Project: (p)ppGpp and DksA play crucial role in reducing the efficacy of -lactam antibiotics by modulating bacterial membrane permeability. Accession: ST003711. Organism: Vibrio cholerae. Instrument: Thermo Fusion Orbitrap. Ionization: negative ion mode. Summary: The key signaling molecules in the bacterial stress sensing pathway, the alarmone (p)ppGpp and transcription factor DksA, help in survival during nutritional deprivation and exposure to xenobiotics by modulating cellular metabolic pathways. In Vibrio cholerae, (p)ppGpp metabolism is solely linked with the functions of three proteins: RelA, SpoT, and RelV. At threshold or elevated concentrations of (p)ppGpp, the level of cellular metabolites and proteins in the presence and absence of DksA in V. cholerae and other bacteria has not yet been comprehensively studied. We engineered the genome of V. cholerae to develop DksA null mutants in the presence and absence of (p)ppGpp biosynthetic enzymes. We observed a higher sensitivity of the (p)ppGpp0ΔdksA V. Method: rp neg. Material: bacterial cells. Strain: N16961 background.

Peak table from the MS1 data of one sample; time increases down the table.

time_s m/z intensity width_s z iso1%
53 276.9885 1.6e4 41 - -
53 475.1308 1.4e4 11 - -
53 122.8940 1.4e4 16 - -
53 136.9097 1.3e4 23 - -
53 399.0468 1.3e4 21 - -
53 799.2370 1.1e4 7 - -
53 196.9440 1.0e4 14 - -
53 168.9489 9.9e3 21 - -
53 289.8903 7.0e3 11 - -
53 138.9067 5.4e3 39 - -
53 138.8899 5.0e3 25 - -
54 252.9732 2.7e4 11 - -
54 222.9102 2.6e4 11 - -
54 368.9995 2.4e4 42 - -
54 224.9107 1.8e4 11 - -
54 258.8192 1.8e4 12 - -
54 261.8734 1.6e4 9 - -
54 177.9126 1.4e4 12 - -
54 290.9941 1.3e4 9 - -
54 393.0442 1.1e4 9 - -
54 224.9074 1.1e4 9 - -
54 252.9637 1.0e4 9 - -
54 166.9243 7.4e3 12 - -
54 256.9214 6.2e3 9 - -
54 525.9219 6.0e3 9 - -
54 322.9557 6.0e3 9 - -
54 260.8162 5.7e3 11 - -
56 261.8134 1.5e4 14 - -
56 315.8334 1.2e4 19 - -
56 282.8413 1.1e4 14 - -
56 273.9423 9.7e3 9 - -
56 90.9944 9.5e3 57 - -
56 494.9924 8.5e3 9 - -
56 252.9605 7.8e3 7 - -
56 229.9367 7.6e3 23 - -
56 172.9913 6.8e3 11 - -
56 309.8797 5.6e3 48 - -
56 303.0125 4.9e3 7 - -
58 299.9191 2.6e4 21 - -
58 202.9778 2.3e4 11 - -
58 216.9667 2.2e4 11 - -
58 310.9999 2.0e4 9 - -
58 281.9138 1.7e4 11 - -
58 227.9368 1.6e4 12 - -
58 103.9200 1.3e4 60 - -
58 317.8305 1.0e4 23 - -
58 239.9739 1.0e4 11 - -
58 215.9368 9.9e3 9 - -
58 283.9028 9.4e3 11 - -
58 236.9349 8.3e3 9 - -
58 380.0155 7.1e3 37 - -
58 284.8382 6.7e3 14 - -
58 144.9597 6.7e3 9 - -
58 332.9818 6.2e3 9 - -
58 251.9297 6.1e3 9 - -
58 133.0283 6.0e3 9 - -
58 168.8362 5.9e3 14 - -
58 302.9270 5.2e3 9 - -
58 270.9654 4.9e3 9 - -
58 132.9971 3.8e3 9 - -
60 234.9395 2.6e4 12 - -
60 341.9293 1.9e4 9 - -
60 248.9218 1.4e4 16 - -
60 255.9290 1.3e4 12 - -
60 457.0504 1.3e4 7 - -
60 290.9714 9.9e3 11 - -
60 300.9267 8.6e3 11 - -
60 367.9064 7.0e3 18 - -
60 263.9940 6.7e3 11 - -
60 238.9577 5.7e3 9 - -
60 154.9960 4.3e3 12 - -
62 391.0162 1.0e4 18 - -
62 222.9974 8.3e3 14 - -
62 459.8879 5.3e3 37 - -
63 239.9875 1.8e4 11 - -
63 134.8660 1.7e4 51 - -
63 482.1870 1.6e4 9 - -
63 362.8755 1.5e4 48 - -
63 68.9956 1.1e4 7 - -
63 148.9389 8.7e3 51 - -
63 100.0038 5.0e3 14 - -
63 257.8567 4.9e3 46 - -
63 91.2343 3.6e3 14 - -
63 291.8748 2.9e3 18 - -
65 391.9005 3.4e4 50 - -
65 102.9486 1.4e4 182 - -
65 245.1144 1.4e4 9 - -
65 297.0706 8.4e3 9 - -
65 211.0823 7.0e3 14 - -
65 306.9999 5.9e3 9 - -
65 232.9446 5.3e3 37 - -
65 163.0399 4.4e3 12 - -
65 211.9180 3.3e3 14 - -
67 337.0557 3.5e4 9 - -
67 134.8647 2.9e4 48 - -
67 490.8174 2.7e4 46 - -
67 482.1023 2.6e4 9 - -
67 194.9243 2.3e4 88 - -
67 148.9187 2.1e4 80 - -
67 260.9942 1.9e4 9 - -
67 145.0141 1.6e4 14 - -
67 260.9164 1.5e4 48 - -
67 99.9256 1.4e4 99 - -
67 232.9320 1.4e4 53 - -
67 209.9190 1.3e4 46 - -
67 136.8630 1.3e4 25 - -
67 306.0499 1.2e4 9 - -
67 262.0021 9.3e3 7 - -
67 102.9334 9.1e3 25 - -
67 145.9416 8.9e3 42 - -
67 338.8592 5.0e3 19 - -
67 396.8913 4.3e3 9 - -
67 297.8273 4.1e3 27 - -
67 482.0310 3.7e3 11 - -
67 304.8695 3.3e3 9 - -
67 329.8386 3.0e3 12 - -
69 116.0351 3.1e4 142 - -
69 221.9469 2.4e4 48 - -
69 146.0821 2.3e4 11 - -
69 536.8229 2.2e4 55 - -
69 288.0838 1.5e4 11 - -
69 264.0727 1.4e4 19 - -
69 189.9315 1.4e4 50 - -
69 251.0774 1.1e4 12 - -
69 576.8154 8.3e3 39 - -
69 235.9088 7.9e3 9 - -
69 378.0711 7.1e3 37 - -
69 437.9060 7.0e3 42 - -
69 291.0836 6.9e3 9 - -
69 444.9729 5.3e3 16 - -
69 177.9569 4.5e3 12 - -
69 238.9319 4.3e3 18 - -
69 524.9392 4.3e3 18 - -
69 90.9334 4.0e3 18 - -
69 248.8873 3.9e3 9 - -
70 242.0784 2.0e4 11 - -
70 396.0816 1.6e4 19 - -
70 203.9366 1.3e4 101 - -
70 187.0724 1.2e4 9 - -
70 245.0780 5.9e3 9 - -
70 162.9824 4.1e3 14 - -
70 409.0517 3.6e3 9 - -
72 286.0172 2.4e4 7 - -
72 144.9233 1.8e4 126 - -
72 133.0154 1.7e4 7 - -
72 196.0476 1.5e4 7 - -
72 173.9261 1.4e4 108 - -
72 186.0188 1.4e4 7 - -
72 554.8335 1.3e4 57 - -
72 179.0073 1.3e4 7 - -
72 143.0348 1.0e4 48 - -
72 219.0511 9.5e3 12 - -
72 311.8520 5.9e3 42 - -
72 207.9761 5.9e3 21 - -
72 171.0298 5.6e3 9 - -
72 404.0145 4.8e3 12 - -
72 269.8452 4.7e3 27 - -
74 215.0674 3.4e4 12 - -
74 221.0667 3.0e4 11 - -
74 161.0455 2.9e4 12 - -
74 414.0435 2.7e4 16 - -
74 258.9509 2.5e4 7 - -
74 257.0435 1.8e4 9 - -
74 112.0169 1.6e4 7 - -
74 118.9267 1.5e4 143 - -
74 149.0455 1.2e4 9 - -
74 297.9537 1.1e4 7 - -
74 212.9453 1.0e4 7 - -
74 260.9463 8.8e3 7 - -
74 365.9893 7.8e3 7 - -
74 106.9435 4.5e3 37 - -
76 215.8864 2.6e4 7 - -
76 204.9935 2.4e4 7 - -
76 188.9492 2.3e4 9 - -
76 223.9181 1.6e4 7 - -
76 176.9982 1.1e4 11 - -
76 190.9495 1.0e4 7 - -
76 347.0530 5.3e3 16 - -
76 284.0625 5.2e3 9 - -
76 189.0516 4.0e3 7 - -
77 218.9824 1.9e4 9 - -
77 283.9294 1.8e4 7 - -
77 301.9345 1.4e4 7 - -
77 130.0508 1.2e4 253 - -
77 91.0140 1.1e4 27 - -
77 369.9219 7.2e3 7 - -
77 173.5506 6.2e3 16 - -
77 84.0089 4.8e3 7 - -
77 105.9357 3.4e3 21 - -
79 328.0586 2.5e4 11 - -
79 148.0436 2.3e4 9 - -
79 234.0621 1.6e4 14 - -
79 216.0313 1.5e4 7 - -
79 90.9956 1.1e4 27 - -
79 181.9471 5.5e3 60 - -
79 150.9343 4.8e3 30 - -
81 292.9665 1.4e4 7 - -
81 117.9357 6.4e3 126 - -
81 293.9743 6.3e3 9 - -
81 428.9585 5.8e3 37 - -
81 93.0456 4.7e3 9 - -
81 162.9334 3.9e3 18 - -
81 534.8277 3.3e3 14 - -
83 325.0891 9.0e3 9 - -
83 286.9087 5.3e3 51 - -
83 376.9458 5.0e3 7 - -
83 304.8695 3.7e3 32 - -
85 282.8664 3.2e4 7 - -
85 292.8953 3.2e4 7 - -
85 284.9579 2.8e4 7 - -
85 179.9833 2.7e4 7 - -
85 284.8635 2.7e4 7 - -
85 344.8746 2.6e4 7 - -
85 267.9552 2.5e4 7 - -
85 294.8922 2.2e4 7 - -
85 251.9828 2.1e4 7 - -
85 257.9998 2.0e4 7 - -
85 269.9556 1.7e4 9 - -
85 333.9820 1.7e4 7 - -
85 256.0045 1.7e4 7 - -
85 283.9994 1.4e4 7 - -
85 261.8511 1.3e4 88 - -
85 380.9403 1.2e4 7 - -
85 302.9240 1.2e4 7 - -
85 250.9530 1.2e4 7 - -
85 362.9352 1.2e4 7 - -
85 240.9241 1.2e4 7 - -
85 136.8629 1.1e4 9 - -
85 352.9064 1.1e4 7 - -
85 303.9359 1.1e4 9 - -
85 242.8876 1.1e4 85 - -
85 335.9428 1.0e4 7 - -
85 274.9165 9.8e3 9 - -
85 308.0988 9.2e3 14 - -
85 286.8606 8.9e3 7 - -
85 221.9501 8.7e3 7 - -
85 247.8975 8.2e3 7 - -
85 98.9557 8.1e3 83 - -
85 325.9871 7.2e3 7 - -
85 166.0509 6.7e3 9 - -
85 153.8999 6.7e3 21 - -
85 246.8645 6.7e3 41 - -
85 199.8869 6.5e3 44 - -
85 448.9277 6.5e3 7 - -
85 271.9511 6.5e3 7 - -
85 337.9431 6.4e3 7 - -
85 159.8786 5.8e3 124 - -
85 439.0861 4.5e3 16 - -
85 141.0192 3.8e3 30 - -
86 215.0174 1.2e4 7 - -
86 241.8827 8.7e3 92 - -
86 162.8933 7.0e3 62 - -
86 244.8846 4.6e3 64 - -
86 158.0458 4.6e3 18 - -
86 274.8590 4.4e3 30 - -
86 115.0147 3.5e3 16 - -
86 269.9066 3.2e3 48 - -
88 179.9362 2.7e4 175 - -
88 241.8991 1.6e4 27 - -
88 143.9353 1.1e4 179 - -
88 245.9470 1.0e4 19 - -
88 195.9679 9.5e3 73 - -
88 700.0778 5.8e3 21 - -
88 284.8383 5.4e3 64 - -
88 342.8250 4.5e3 39 - -
88 104.9282 3.2e3 16 - -
90 224.9214 1.9e4 157 - -
90 216.8804 1.7e4 25 - -
90 348.8594 1.5e4 99 - -
90 309.8565 1.4e4 78 - -
90 377.8441 7.1e3 44 - -
90 396.8914 7.0e3 21 - -
90 240.9028 6.9e3 37 - -
90 211.9145 6.5e3 60 - -
90 134.9878 6.5e3 108 - -
90 488.8290 6.5e3 53 - -
90 159.8867 6.1e3 19 - -
90 186.8976 5.7e3 138 - -
90 163.9134 4.9e3 51 - -
90 91.2348 4.7e3 21 - -
90 367.9067 4.6e3 18 - -
90 278.8534 4.3e3 25 - -
90 188.8614 3.9e3 39 - -
90 366.8701 3.4e3 28 - -
90 172.9578 3.4e3 18 - -
92 245.8949 2.8e4 14 - -
92 205.9359 1.9e4 157 - -
92 150.9827 1.7e4 55 - -
92 280.9893 1.2e4 14 - -
92 357.9244 1.2e4 14 - -
92 173.0091 8.6e3 12 - -
92 289.8856 6.8e3 69 - -
92 228.9047 6.8e3 71 - -
92 295.9055 6.1e3 48 - -
92 247.8925 5.8e3 7 - -
92 287.9415 5.6e3 11 - -
92 361.8724 5.1e3 14 - -
92 165.9291 4.0e3 37 - -
92 141.0556 3.4e3 11 - -
92 680.1012 3.3e3 11 - -
92 384.9355 3.2e3 11 - -
93 352.8538 3.3e4 150 - -
93 111.0086 3.0e4 14 - -
93 257.9138 2.9e4 173 - -
93 226.9093 1.9e4 25 - -
93 156.0301 1.2e4 12 - -
93 323.9004 1.2e4 83 - -
93 213.0017 8.5e3 11 - -
93 167.0210 7.2e3 11 - -
93 194.9884 6.2e3 55 - -
93 199.9413 6.0e3 11 - -
93 146.9312 5.9e3 170 - -
93 218.8760 5.8e3 14 - -
93 246.9653 4.2e3 46 - -
93 380.0154 3.6e3 12 - -
93 165.8943 3.3e3 11 - -
93 174.8871 3.1e3 11 - -
95 243.0624 1.2e4 14 - -
95 245.1144 1.1e4 11 - -
95 356.8308 9.7e3 97 - -
95 142.9984 7.1e3 9 - -
95 275.9975 7.0e3 12 - -
95 350.8584 6.4e3 113 - -
95 279.9080 6.3e3 11 - -
95 259.0405 5.5e3 7 - -
95 248.9785 5.3e3 11 - -
95 178.9489 5.0e3 37 - -
95 168.8361 5.0e3 12 - -
95 338.8593 4.2e3 9 - -
95 617.2248 3.9e3 62 - -
95 297.8273 3.3e3 11 - -
95 189.8615 3.3e3 14 - -
97 259.0073 1.8e4 12 - -
97 216.8771 1.6e4 30 - -
97 136.8630 1.3e4 14 - -
97 257.0435 1.3e4 14 - -
97 284.0625 9.8e3 11 - -
97 170.8332 7.8e3 27 - -
97 182.9193 6.9e3 23 - -
97 219.9313 6.4e3 99 - -
97 263.9566 5.5e3 27 - -
97 319.9838 5.2e3 7 - -
97 92.9278 5.0e3 27 - -
97 334.8803 4.2e3 65 - -
97 94.9948 3.9e3 16 - -
97 322.8868 3.8e3 19 - -
97 292.9451 3.6e3 9 - -
97 297.9794 3.2e3 11 - -
97 125.0242 3.1e3 18 - -
97 323.0288 2.8e3 11 - -
99 197.8898 1.5e4 74 - -
99 149.0454 9.9e3 12 - -
99 119.9074 8.7e3 67 - -
99 163.9287 7.6e3 92 - -
99 262.9119 7.6e3 92 - -
99 388.8914 5.0e3 37 - -
99 213.8831 4.6e3 19 - -
99 247.9238 3.1e3 16 - -
100 169.0117 1.2e4 16 - -
100 327.8773 3.2e3 12 - -
100 343.9061 3.1e3 16 - -
100 158.8466 3.0e3 25 - -
102 231.8714 1.2e4 129 - -
102 223.9630 6.3e3 55 - -
102 327.8594 5.5e3 65 - -
102 179.9811 5.3e3 19 - -
102 209.9269 4.2e3 37 - -
102 186.9340 4.1e3 18 - -
102 154.9281 3.4e3 18 - -
102 155.0097 3.0e3 9 - -
102 182.9546 3.0e3 19 - -
102 342.0766 2.7e3 12 - -
102 244.9855 2.6e3 16 - -
104 279.9539 3.4e4 9 - -
104 192.9898 2.3e4 9 - -
104 415.9288 1.2e4 7 - -
104 302.9436 1.1e4 9 - -
104 304.9441 1.0e4 7 - -
104 277.8769 8.5e3 170 - -
104 282.9624 7.0e3 9 - -
104 348.9493 6.4e3 9 - -
104 76.0119 6.3e3 166 - -
104 257.9934 6.0e3 9 - -
104 146.9340 5.2e3 55 - -
104 264.0103 5.1e3 9 - -
104 198.0269 4.9e3 7 - -
104 173.0060 4.8e3 27 - -
104 244.1305 4.3e3 11 - -
104 354.0434 4.1e3 7 - -
104 187.0248 4.1e3 12 - -
104 227.9603 3.9e3 11 - -
104 183.9131 3.7e3 12 - -
106 220.0089 3.3e4 11 - -
106 347.9412 3.0e4 11 - -
106 181.0367 2.9e4 11 - -
106 134.0471 2.8e4 25 - -
106 92.0252 2.3e4 11 - -
106 325.9593 1.9e4 11 - -
106 287.9965 1.9e4 11 - -
106 272.9579 1.7e4 11 - -
